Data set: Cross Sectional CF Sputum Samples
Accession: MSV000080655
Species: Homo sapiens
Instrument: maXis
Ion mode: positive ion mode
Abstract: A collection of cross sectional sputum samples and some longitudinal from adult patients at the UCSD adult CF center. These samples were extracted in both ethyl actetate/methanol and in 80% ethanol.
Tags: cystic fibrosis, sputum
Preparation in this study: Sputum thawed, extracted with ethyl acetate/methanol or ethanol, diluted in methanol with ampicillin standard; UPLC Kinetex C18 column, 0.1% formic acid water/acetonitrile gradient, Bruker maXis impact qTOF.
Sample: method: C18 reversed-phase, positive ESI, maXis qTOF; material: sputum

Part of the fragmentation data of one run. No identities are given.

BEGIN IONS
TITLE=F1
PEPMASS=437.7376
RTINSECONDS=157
91.112 25
110.052 32
112.056 20
115.064 20
127.070 100
129.089 31
130.048 19
155.068 60
195.086 22
195.103 28
240.084 21
244.122 43
252.108 20
275.156 21
283.171 39
283.204 20
380.223 51
410.246 23
END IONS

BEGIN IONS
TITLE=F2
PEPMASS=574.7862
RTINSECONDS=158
98.043 11
126.045 12
127.071 19
155.067 100
224.133 16
244.121 28
252.126 36
359.696 12
372.675 11
432.236 11
449.709 10
497.746 18
498.244 11
498.754 20
526.714 12
543.283 13
546.285 11
566.271 11
END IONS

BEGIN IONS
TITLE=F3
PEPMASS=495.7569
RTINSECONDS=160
127.071 67
130.033 7
155.068 100
156.068 13
157.085 7
195.137 9
198.118 8
244.119 11
253.126 11
338.157 7
342.664 7
366.202 9
370.192 11
380.200 8
404.488 9
418.721 32
419.216 24
457.240 9
END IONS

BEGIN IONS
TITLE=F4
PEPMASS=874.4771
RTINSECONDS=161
155.068 8
252.127 14
305.184 8
346.343 9
349.184 8
372.241 9
380.226 14
414.246 9
449.229 15
477.276 14
477.315 9
519.217 9
574.309 9
616.209 9
628.388 9
704.018 9
720.408 11
874.476 100
END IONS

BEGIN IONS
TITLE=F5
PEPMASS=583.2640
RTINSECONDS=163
113.053 15
126.044 14
127.072 38
147.064 14
148.066 14
227.100 17
229.096 14
244.122 100
245.119 23
292.139 16
358.160 18
380.189 23
447.700 19
496.191 15
502.205 13
512.652 15
516.282 14
579.793 17
END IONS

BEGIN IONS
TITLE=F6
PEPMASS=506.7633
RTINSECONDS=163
71.095 12
126.042 22
127.072 23
147.061 17
155.068 100
195.103 12
226.991 13
244.120 34
245.102 16
252.122 25
341.183 14
349.179 13
356.678 14
382.685 13
423.211 16
457.206 12
458.235 12
478.260 13
END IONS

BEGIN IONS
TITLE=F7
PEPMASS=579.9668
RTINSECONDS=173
101.057 20
127.071 31
134.150 24
155.068 100
156.069 19
185.058 19
195.103 26
252.126 41
283.176 21
292.160 27
402.224 20
411.196 24
420.712 23
452.242 20
480.229 23
500.265 20
514.715 21
548.789 24
END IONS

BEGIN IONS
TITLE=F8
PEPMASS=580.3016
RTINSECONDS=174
127.070 27
129.084 16
155.068 100
213.135 14
224.133 15
226.111 15
230.047 16
244.125 14
252.126 27
349.180 48
434.225 16
467.253 14
487.260 37
490.253 14
500.270 26
539.732 15
546.240 16
577.807 26
END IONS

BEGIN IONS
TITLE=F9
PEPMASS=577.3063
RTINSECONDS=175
127.072 41
155.067 100
203.091 15
219.126 11
226.109 18
244.117 10
252.126 31
350.182 11
451.747 15
452.233 16
467.253 11
483.262 11
487.261 24
488.721 14
500.272 27
500.766 24
567.801 12
568.679 10
END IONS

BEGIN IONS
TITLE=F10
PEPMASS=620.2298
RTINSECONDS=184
86.075 87
126.042 100
155.069 59
301.141 52
349.673 61
359.164 51
402.260 55
443.119 61
445.214 52
454.087 64
454.197 78
454.299 52
466.240 60
493.555 52
521.190 53
545.525 54
552.731 53
618.316 87
END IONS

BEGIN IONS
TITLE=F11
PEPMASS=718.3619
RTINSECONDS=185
185.079 40
266.141 56
284.151 52
365.141 39
369.243 26
383.148 87
384.157 27
397.238 60
401.160 43
454.232 27
464.213 70
482.220 100
500.233 81
502.286 77
595.308 35
596.301 31
613.316 53
718.359 46
END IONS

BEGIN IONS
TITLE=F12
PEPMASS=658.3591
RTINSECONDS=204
160.044 12
170.864 13
217.109 12
279.128 100
280.130 21
308.118 13
338.191 24
386.724 36
387.224 21
394.198 18
433.206 21
435.756 18
470.780 18
481.290 20
519.301 20
519.796 15
544.275 15
658.364 27
END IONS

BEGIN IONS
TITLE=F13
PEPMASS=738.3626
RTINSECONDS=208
148.051 10
211.136 17
213.148 12
215.092 10
231.101 11
233.119 13
233.142 11
310.210 16
340.203 11
395.080 12
395.290 12
428.223 10
433.206 18
478.811 12
524.312 13
528.338 20
703.323 10
738.362 100
END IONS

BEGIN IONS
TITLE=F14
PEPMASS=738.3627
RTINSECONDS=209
116.052 20
211.132 27
219.117 20
276.900 16
284.145 16
310.203 48
312.146 31
324.204 16
338.701 17
425.233 38
433.197 21
435.258 18
487.919 21
524.305 32
528.338 25
544.717 17
584.258 17
738.362 100
END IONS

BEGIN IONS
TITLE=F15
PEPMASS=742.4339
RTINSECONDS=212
183.141 29
185.154 14
196.199 14
211.134 53
213.145 24
244.118 19
282.210 24
310.207 100
311.209 20
312.150 31
397.239 14
423.288 53
424.289 19
425.229 42
426.234 18
506.295 16
524.307 15
528.341 50
END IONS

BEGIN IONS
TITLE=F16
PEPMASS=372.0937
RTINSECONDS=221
82.044 15
98.089 16
103.051 17
106.035 15
127.072 15
129.089 15
142.022 14
142.071 22
142.098 14
169.208 18
179.132 15
183.137 100
184.097 15
184.143 14
187.098 38
211.130 30
228.100 13
283.221 14
END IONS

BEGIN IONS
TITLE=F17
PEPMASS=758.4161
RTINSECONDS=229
187.096 100
188.102 11
213.146 14
288.145 27
289.152 11
310.209 11
402.238 9
524.306 14
528.331 18
542.329 9
558.309 8
600.085 8
626.256 9
665.368 14
741.447 9
742.434 9
743.434 8
758.417 16
END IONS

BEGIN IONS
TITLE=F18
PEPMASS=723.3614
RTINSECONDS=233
172.106 16
185.153 25
203.097 24
227.099 16
229.145 100
230.149 14
231.150 14
355.165 19
357.215 18
479.807 16
567.281 16
583.299 28
592.701 14
638.293 17
663.330 14
667.293 15
684.986 16
721.120 14
END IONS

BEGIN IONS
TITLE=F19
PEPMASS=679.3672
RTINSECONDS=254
84.059 15
102.036 17
147.065 36
173.078 22
199.057 30
216.083 17
216.951 17
229.146 30
234.099 100
235.104 19
299.156 15
348.187 17
449.241 16
452.207 16
461.270 28
495.261 17
576.312 16
671.412 15
END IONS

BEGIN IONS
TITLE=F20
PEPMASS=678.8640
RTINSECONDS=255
86.075 19
118.071 18
130.034 17
147.062 27
201.082 16
224.095 17
234.099 100
238.112 18
300.148 20
348.192 29
430.227 28
431.239 17
440.749 20
458.533 17
461.274 29
506.951 21
513.304 17
574.356 21
END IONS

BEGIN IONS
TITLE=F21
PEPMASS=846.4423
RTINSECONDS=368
119.069 23
121.093 4
128.942 4
129.091 6
135.069 7
198.074 5
228.157 4
281.131 9
295.109 6
415.206 29
416.211 14
433.242 6
437.190 100
437.250 6
438.184 5
440.811 4
532.881 4
807.996 5
END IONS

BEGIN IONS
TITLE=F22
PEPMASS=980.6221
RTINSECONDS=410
104.088 15
120.065 11
194.074 11
215.060 14
244.080 11
325.171 11
348.173 15
351.277 11
459.238 12
465.086 12
496.334 100
497.344 31
518.317 29
518.366 13
544.335 16
578.286 11
603.221 12
733.117 12
END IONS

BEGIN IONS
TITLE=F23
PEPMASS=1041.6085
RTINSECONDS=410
86.077 14
104.093 24
267.159 14
337.185 16
478.349 15
485.263 18
486.343 15
496.324 14
518.319 100
519.318 27
520.337 14
522.349 27
523.357 14
534.296 18
544.333 17
544.374 16
544.439 14
590.274 16
END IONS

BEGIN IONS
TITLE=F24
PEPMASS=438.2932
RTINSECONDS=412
95.039 9
98.975 6
105.053 7
124.005 6
126.086 8
133.070 8
133.086 6
134.985 6
137.046 7
154.996 7
233.124 6
262.255 6
265.316 6
266.275 100
267.169 6
267.283 26
284.282 14
438.294 8
END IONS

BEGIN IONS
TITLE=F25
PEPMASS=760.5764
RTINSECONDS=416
84.065 12
86.076 13
104.095 12
115.056 12
121.069 12
137.116 13
184.062 100
185.064 15
274.088 13
313.261 16
337.133 13
341.237 16
353.912 14
392.728 19
398.893 12
544.333 17
645.250 12
760.571 19
END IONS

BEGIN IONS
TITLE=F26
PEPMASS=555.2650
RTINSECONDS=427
137.114 9
158.921 8
193.084 12
198.963 60
201.049 8
201.223 12
202.990 9
237.157 10
241.077 8
308.153 10
327.215 8
367.127 9
463.217 100
464.218 32
465.219 9
494.280 10
499.131 8
555.268 32
END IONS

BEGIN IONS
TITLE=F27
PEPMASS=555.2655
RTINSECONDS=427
61.019 8
78.068 8
80.924 8
120.031 9
154.890 9
196.221 8
198.963 100
199.016 7
216.974 11
296.111 8
327.217 8
351.080 8
463.217 92
464.225 27
465.220 10
481.236 13
484.224 8
555.268 65
END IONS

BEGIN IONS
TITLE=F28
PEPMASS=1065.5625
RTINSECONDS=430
198.964 18
206.083 9
312.790 8
351.001 8
424.987 8
463.228 7
533.288 14
533.328 8
534.283 10
538.264 8
555.266 100
556.268 35
557.291 16
558.264 11
677.064 8
707.879 8
795.334 8
1065.547 10
END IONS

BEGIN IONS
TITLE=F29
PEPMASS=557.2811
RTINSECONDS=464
106.952 16
124.923 20
126.956 12
133.022 11
156.972 11
184.969 17
198.963 100
199.973 12
216.972 12
244.127 12
279.151 11
360.140 12
454.375 13
465.234 94
465.300 14
466.236 11
500.602 13
557.277 57
END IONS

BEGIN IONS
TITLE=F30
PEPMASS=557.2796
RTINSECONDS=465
104.892 7
110.051 8
137.044 7
161.117 7
189.154 6
197.175 7
198.963 79
202.034 9
216.976 7
222.251 6
337.109 8
355.193 8
465.151 6
465.231 100
466.236 26
471.203 7
479.337 6
557.276 35
END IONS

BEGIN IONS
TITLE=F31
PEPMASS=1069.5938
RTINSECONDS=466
128.032 7
134.987 7
246.016 7
251.074 8
298.174 7
399.228 7
455.893 8
465.229 8
479.106 7
485.007 7
535.301 7
538.786 7
549.810 10
557.278 100
558.283 45
558.457 7
768.604 8
949.397 7
END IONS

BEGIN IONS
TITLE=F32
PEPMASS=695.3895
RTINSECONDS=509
184.063 9
192.913 10
211.117 10
242.839 8
255.113 9
255.977 9
274.039 15
297.869 8
305.976 11
411.979 10
514.463 15
550.490 10
619.084 9
629.325 9
638.449 27
638.549 11
639.429 10
695.388 100
END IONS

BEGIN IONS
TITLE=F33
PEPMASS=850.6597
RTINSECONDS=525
124.990 10
147.066 9
184.062 100
185.064 12
204.085 12
314.121 9
342.031 9
353.042 9
397.862 10
481.289 9
593.805 9
681.479 9
736.534 9
740.585 9
783.583 9
808.002 15
848.599 9
850.668 9
END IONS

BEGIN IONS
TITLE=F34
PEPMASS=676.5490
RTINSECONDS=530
104.093 6
124.988 7
163.068 8
176.046 6
184.061 100
185.066 17
186.058 7
233.024 7
314.280 7
363.256 7
383.365 7
392.842 6
448.331 7
464.165 6
480.334 10
526.882 8
644.591 7
671.253 7
END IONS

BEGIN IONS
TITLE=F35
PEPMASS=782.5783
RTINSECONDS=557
123.113 5
124.986 4
146.967 12
183.997 5
184.062 100
189.997 4
207.992 5
276.914 5
337.278 4
361.269 5
361.958 5
570.435 4
597.474 4
641.603 5
711.439 4
723.497 4
780.528 5
782.574 12
END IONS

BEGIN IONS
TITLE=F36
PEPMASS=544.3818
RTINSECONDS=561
161.046 14
179.056 19
186.069 12
187.934 13
189.047 20
197.070 12
198.072 14
201.068 12
201.088 13
207.057 60
225.064 100
252.067 13
281.125 17
343.206 14
352.109 13
356.213 13
374.304 13
376.380 14
END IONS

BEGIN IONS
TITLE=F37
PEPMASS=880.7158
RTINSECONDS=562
140.831 16
147.003 13
184.064 100
185.064 13
185.876 13
273.178 12
278.116 14
283.021 12
305.976 21
313.266 11
424.414 14
581.963 11
603.527 48
604.537 19
605.534 24
711.521 14
809.590 14
880.725 17
END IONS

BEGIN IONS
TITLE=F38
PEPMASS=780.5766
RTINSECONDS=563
102.075 14
137.111 13
145.076 13
184.062 100
187.139 13
191.136 16
233.112 13
242.836 14
387.285 14
389.299 34
391.306 22
393.288 14
411.217 14
421.324 13
641.580 32
723.498 26
724.475 13
780.570 14
END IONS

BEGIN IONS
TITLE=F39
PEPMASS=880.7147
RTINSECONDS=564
146.968 20
175.121 17
184.063 100
185.067 11
415.180 19
573.853 14
583.371 13
603.535 27
604.523 21
605.542 13
606.531 15
710.516 11
742.572 15
758.463 13
763.421 11
817.600 14
819.642 13
878.685 11
END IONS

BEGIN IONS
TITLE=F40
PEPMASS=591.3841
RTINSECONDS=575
80.036 13
86.078 11
111.027 11
133.072 11
136.066 11
138.042 12
151.005 11
177.103 11
267.113 11
310.318 13
450.333 12
461.239 17
479.255 23
480.262 18
481.271 15
588.550 15
589.468 11
591.383 100
END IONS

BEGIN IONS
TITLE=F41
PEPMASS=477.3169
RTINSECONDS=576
143.074 5
153.042 42
154.043 4
154.077 4
191.112 4
193.035 8
228.260 6
253.061 9
305.166 4
337.185 4
338.369 4
365.189 35
365.274 4
366.193 12
375.147 5
417.312 8
418.326 4
477.317 100
END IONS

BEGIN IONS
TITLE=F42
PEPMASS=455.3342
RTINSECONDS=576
85.047 9
110.090 17
111.027 11
119.035 12
133.015 11
153.042 100
154.045 11
171.054 14
176.054 27
184.884 9
186.020 11
223.200 10
242.839 10
301.241 14
345.123 13
357.137 13
394.164 11
453.321 9
END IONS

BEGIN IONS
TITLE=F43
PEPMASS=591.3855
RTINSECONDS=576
136.024 8
140.060 10
163.137 7
167.058 8
173.075 7
175.061 7
181.107 8
184.886 7
208.060 8
209.065 7
307.149 7
310.302 7
367.125 13
402.185 9
479.258 26
480.262 12
535.312 8
591.387 100
END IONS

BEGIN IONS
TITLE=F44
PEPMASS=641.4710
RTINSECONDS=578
189.115 14
207.130 16
216.128 26
223.086 25
234.140 27
244.123 25
262.134 39
280.147 100
281.151 21
282.150 16
283.268 14
296.146 15
298.159 64
299.163 17
336.197 23
340.179 19
376.210 22
477.318 15
END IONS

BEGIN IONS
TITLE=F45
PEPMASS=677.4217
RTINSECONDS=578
124.984 15
184.064 100
186.071 12
215.066 13
216.936 15
224.149 14
231.149 13
298.094 13
362.238 13
371.164 14
379.200 17
409.192 14
453.287 13
506.290 17
565.315 16
581.939 16
618.390 20
677.422 84
END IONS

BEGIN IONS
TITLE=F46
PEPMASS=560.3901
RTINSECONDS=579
163.097 12
179.057 19
197.071 68
236.118 22
254.134 47
255.135 11
303.147 9
305.164 21
388.238 29
446.245 12
448.266 31
448.344 10
500.368 42
501.369 30
502.365 11
503.331 12
558.372 38
560.389 100
END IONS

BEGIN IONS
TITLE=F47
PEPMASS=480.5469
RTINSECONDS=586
97.087 5
111.067 5
134.076 6
149.011 6
154.079 6
228.249 5
242.275 5
257.254 7
305.170 5
339.148 6
345.035 6
365.185 6
413.258 17
414.267 6
414.363 5
460.370 5
478.313 12
480.549 100
END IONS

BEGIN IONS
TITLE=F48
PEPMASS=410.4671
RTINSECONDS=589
98.965 9
109.089 8
147.998 7
168.023 8
170.948 8
186.212 6
188.064 7
189.031 10
198.077 7
211.943 7
242.274 8
266.308 9
276.127 7
301.133 11
325.307 7
343.121 7
364.815 6
410.469 100
END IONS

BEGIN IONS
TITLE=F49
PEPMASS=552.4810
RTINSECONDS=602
89.037 14
103.025 13
133.071 11
178.104 15
197.116 13
213.106 17
218.926 10
222.927 12
253.113 12
282.820 11
283.171 23
284.290 11
299.143 14
310.300 11
409.707 12
441.295 12
528.376 12
550.627 100
END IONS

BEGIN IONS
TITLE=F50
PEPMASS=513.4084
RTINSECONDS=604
132.085 7
134.994 7
147.002 6
148.918 7
184.877 6
255.281 6
260.151 6
272.170 7
310.961 7
311.122 7
320.861 6
374.157 6
427.684 6
484.945 8
492.542 11
493.548 7
510.558 9
513.409 100
END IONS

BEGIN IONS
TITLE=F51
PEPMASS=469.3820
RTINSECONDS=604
88.888 5
107.032 6
162.890 7
162.982 6
163.060 6
185.884 6
203.914 6
214.102 6
218.070 7
293.288 6
366.140 5
379.443 6
400.352 6
409.303 5
435.377 6
466.529 17
467.536 15
469.382 100
END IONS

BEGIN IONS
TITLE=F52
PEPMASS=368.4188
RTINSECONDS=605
86.075 7
90.958 15
107.069 9
134.992 10
151.004 7
173.122 8
175.021 11
184.873 9
197.075 8
203.174 8
230.973 8
271.154 10
280.284 7
284.135 6
299.111 8
324.322 8
325.324 9
368.417 100
END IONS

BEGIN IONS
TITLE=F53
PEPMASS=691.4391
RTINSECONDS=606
97.903 9
162.036 8
184.061 21
185.074 8
223.087 9
233.072 9
251.085 34
252.085 13
253.103 9
269.092 23
270.102 8
380.979 8
519.300 19
579.311 8
631.423 10
688.480 17
689.476 19
691.436 100
END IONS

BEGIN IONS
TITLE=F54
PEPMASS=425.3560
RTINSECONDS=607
80.929 13
84.047 17
138.893 14
157.082 17
162.985 14
184.875 15
198.217 11
202.138 11
230.971 12
256.136 13
270.327 16
304.118 11
310.292 12
324.146 13
371.160 15
384.203 14
392.358 13
425.354 100
END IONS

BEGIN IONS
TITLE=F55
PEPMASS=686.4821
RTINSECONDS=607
157.112 11
162.082 12
184.061 17
189.080 15
205.074 39
223.092 13
233.071 21
234.141 13
251.083 100
252.087 17
253.091 11
269.096 51
270.101 10
307.147 14
308.141 28
325.162 48
381.242 11
628.444 13
END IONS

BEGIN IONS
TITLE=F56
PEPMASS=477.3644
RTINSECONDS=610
61.989 60
80.928 68
107.948 68
110.057 82
134.992 54
137.042 67
157.012 91
158.948 67
162.042 63
176.054 90
177.116 65
184.880 100
184.972 55
187.057 57
187.100 65
257.139 79
299.050 58
419.225 55
END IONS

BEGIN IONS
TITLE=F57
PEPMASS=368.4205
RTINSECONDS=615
85.094 14
129.051 11
165.970 13
175.143 10
184.875 17
222.894 11
243.137 18
267.143 12
270.118 11
272.144 18
280.022 8
284.283 11
306.233 8
310.177 15
324.320 17
342.153 9
353.382 9
368.419 100
END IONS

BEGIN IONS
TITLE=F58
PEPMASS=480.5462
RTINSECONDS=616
103.994 8
109.081 7
140.892 7
147.995 9
158.949 8
162.040 8
163.005 8
172.869 8
184.877 7
188.214 7
189.014 10
243.282 7
281.021 7
299.098 8
326.305 8
441.296 22
478.206 9
480.548 100
END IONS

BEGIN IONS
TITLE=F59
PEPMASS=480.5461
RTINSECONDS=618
124.067 6
128.139 7
133.077 7
134.992 6
175.105 6
184.040 8
205.057 7
214.247 9
231.025 6
238.770 8
242.273 6
242.842 6
306.226 9
309.099 6
315.150 6
398.667 7
441.294 6
480.546 100
END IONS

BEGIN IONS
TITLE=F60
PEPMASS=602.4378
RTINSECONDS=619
121.021 12
161.050 30
179.059 23
180.058 13
183.100 12
207.057 27
225.066 100
226.069 17
281.133 16
282.136 15
337.194 18
411.275 12
433.257 16
493.272 16
545.379 17
599.871 11
600.421 23
602.437 54
END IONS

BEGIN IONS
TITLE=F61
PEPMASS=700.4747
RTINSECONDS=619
111.102 8
129.935 9
158.949 9
184.063 12
256.126 11
265.096 12
292.150 10
320.142 27
321.148 19
321.182 10
528.324 12
617.122 8
640.243 9
640.449 13
640.530 9
641.454 15
661.421 8
700.474 100
END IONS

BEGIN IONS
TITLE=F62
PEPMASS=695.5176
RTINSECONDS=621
101.880 7
187.060 8
206.106 8
222.871 8
246.142 12
256.126 11
274.139 14
284.119 13
292.143 12
302.132 32
320.144 100
321.142 13
322.149 10
338.149 8
376.207 10
377.197 7
450.274 7
640.448 9
END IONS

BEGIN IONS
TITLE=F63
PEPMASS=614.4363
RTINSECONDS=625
90.959 6
103.116 6
105.049 6
128.933 6
174.118 6
177.126 6
204.130 7
216.910 6
239.079 6
267.084 6
281.281 6
310.323 6
390.182 6
418.000 6
502.310 27
503.311 12
559.449 6
614.435 100
END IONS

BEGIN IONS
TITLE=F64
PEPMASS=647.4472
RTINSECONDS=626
83.038 10
142.925 16
146.986 11
164.908 19
176.051 10
178.784 10
183.046 10
216.911 11
221.126 9
232.898 15
337.101 16
342.763 10
475.761 11
512.265 11
517.271 10
535.317 18
587.550 10
647.443 100
END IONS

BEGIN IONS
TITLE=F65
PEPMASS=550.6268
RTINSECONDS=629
141.147 14
142.928 46
204.039 15
251.038 32
270.307 15
282.299 23
307.097 19
309.110 13
363.002 16
363.164 79
363.237 17
364.171 24
416.478 15
419.236 23
441.214 23
497.276 58
498.267 15
550.623 100
END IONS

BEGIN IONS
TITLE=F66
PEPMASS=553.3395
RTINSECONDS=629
99.060 10
107.031 10
117.077 10
134.003 9
142.924 14
190.006 9
226.031 10
233.024 9
287.895 9
365.176 11
421.243 10
441.212 10
492.546 9
497.276 100
498.279 42
534.553 17
550.624 43
551.636 38
END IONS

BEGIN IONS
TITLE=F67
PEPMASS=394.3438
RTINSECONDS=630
68.060 8
80.116 7
94.049 7
134.080 38
134.990 7
135.085 6
149.010 9
160.021 6
176.057 7
212.115 7
223.082 6
223.135 7
226.938 8
277.175 6
323.252 11
336.150 6
336.317 8
394.342 100
END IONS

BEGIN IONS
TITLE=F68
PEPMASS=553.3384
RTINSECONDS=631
134.985 14
179.029 15
193.795 14
216.908 16
251.080 16
270.297 14
310.937 17
316.027 15
409.155 14
441.211 31
442.223 16
497.275 100
498.278 50
499.285 36
515.290 23
534.572 17
550.627 97
551.627 68
END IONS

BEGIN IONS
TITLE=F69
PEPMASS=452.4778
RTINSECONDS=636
103.990 10
128.056 12
138.900 11
164.034 19
168.028 11
187.026 12
191.001 14
200.192 12
216.924 14
218.915 11
228.220 26
256.263 11
257.264 14
282.108 12
284.259 11
292.965 11
299.318 16
452.481 100
END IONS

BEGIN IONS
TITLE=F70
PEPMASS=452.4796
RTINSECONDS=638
80.926 6
88.056 6
90.958 10
121.935 6
144.127 6
163.091 6
169.035 7
200.190 7
228.222 12
229.227 8
233.012 7
244.838 6
256.255 11
257.253 6
284.293 8
369.389 6
410.177 6
452.478 100
END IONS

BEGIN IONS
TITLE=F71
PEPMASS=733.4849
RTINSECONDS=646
93.057 14
104.087 15
184.064 36
207.106 16
211.088 14
217.260 14
235.089 31
278.912 16
279.077 46
281.097 15
297.083 19
332.840 14
354.205 15
377.209 14
453.837 15
673.472 18
674.475 26
733.485 100
END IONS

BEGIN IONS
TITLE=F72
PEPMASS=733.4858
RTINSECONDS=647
103.988 6
184.064 6
208.101 7
269.087 8
279.077 21
297.094 12
298.092 8
339.283 8
353.152 10
354.155 7
355.163 7
561.341 15
621.362 13
622.390 8
673.466 12
730.522 7
731.555 8
733.485 100
END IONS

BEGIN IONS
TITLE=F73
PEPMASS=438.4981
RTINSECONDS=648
129.949 12
146.998 10
162.032 11
168.064 11
169.092 8
172.020 10
172.104 12
184.874 12
190.008 11
195.962 10
233.015 15
242.277 28
268.995 9
270.314 10
331.283 9
332.289 9
402.228 9
438.502 100
END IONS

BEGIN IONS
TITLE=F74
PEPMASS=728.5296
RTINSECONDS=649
207.091 15
235.087 18
251.082 10
261.068 23
265.239 13
273.937 11
279.079 50
279.129 10
281.093 23
297.091 100
298.090 27
339.282 12
352.805 10
353.154 42
354.162 10
369.227 12
411.321 9
667.537 10
END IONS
